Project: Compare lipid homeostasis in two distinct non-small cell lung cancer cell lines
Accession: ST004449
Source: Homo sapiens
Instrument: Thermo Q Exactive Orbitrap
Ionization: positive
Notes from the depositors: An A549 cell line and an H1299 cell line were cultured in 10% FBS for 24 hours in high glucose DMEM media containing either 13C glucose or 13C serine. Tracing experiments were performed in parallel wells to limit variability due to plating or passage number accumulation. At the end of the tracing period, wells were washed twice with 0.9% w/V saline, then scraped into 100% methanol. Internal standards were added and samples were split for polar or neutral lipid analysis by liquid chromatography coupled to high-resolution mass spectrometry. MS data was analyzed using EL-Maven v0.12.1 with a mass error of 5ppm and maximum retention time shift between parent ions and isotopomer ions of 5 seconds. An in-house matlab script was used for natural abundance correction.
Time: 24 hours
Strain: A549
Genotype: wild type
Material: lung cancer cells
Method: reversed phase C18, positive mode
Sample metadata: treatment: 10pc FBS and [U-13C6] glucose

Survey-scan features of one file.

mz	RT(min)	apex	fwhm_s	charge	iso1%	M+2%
369.182	6.17	6.0e5	5	1	27	-
345.184	6.17	4.9e5	5	1	29	-
517.256	6.18	8.2e5	8	1	31	6
367.166	6.18	4.9e5	5	1	26	-
401.229	6.18	4.7e5	15	1	25	-
512.301	6.19	7.4e5	7	1	33	7
500.277	6.22	2.7e5	5	1	23	13
678.479	6.22	9.4e5	7	-	-	-
394.329	6.24	2.9e5	5	1	29	-
679.482	6.24	3.6e5	7	-	-	-
443.183	6.24	2.8e5	6	1	41	-
427.210	6.26	2.4e5	5	1	24	-
584.473	6.26	2.4e5	5	1	34	-
540.447	6.27	3.7e5	6	1	34	-
303.289	6.27	2.4e5	5	-	-	-
634.452	6.29	1.0e6	6	1	36	9
496.420	6.29	5.6e5	5	1	28	-
391.341	6.30	5.4e5	5	1	23	-
452.394	6.30	4.9e5	5	1	27	-
408.368	6.30	3.2e5	5	1	24	-
488.325	6.30	3.0e5	5	1	24	-
449.254	6.30	2.9e5	5	1	22	-
347.315	6.31	3.2e5	5	1	22	-
776.573	6.32	2.6e5	6	1	41	-
478.316	6.33	4.0e5	8	1	29	-
317.208	6.33	2.6e5	5	1	17	-
590.426	6.34	8.9e5	6	1	38	7
483.271	6.34	6.2e5	7	1	33	-
527.109	6.34	3.8e5	7	-	-	-
363.196	6.35	8.0e5	6	1	22	-
385.178	6.36	3.0e6	7	1	21	2
505.127	6.36	7.0e5	7	1	21	10
747.367	6.36	4.6e5	5	1	51	14
443.137	6.36	3.6e5	7	1	22	37
467.181	6.36	2.6e5	7	1	25	-
732.547	6.37	3.5e5	5	1	39	-
725.385	6.37	2.5e5	5	1	46	16
528.272	6.37	4.1e5	6	1	27	-
369.124	6.38	6.0e5	5	1	22	-
329.316	6.38	2.7e5	5	1	25	-
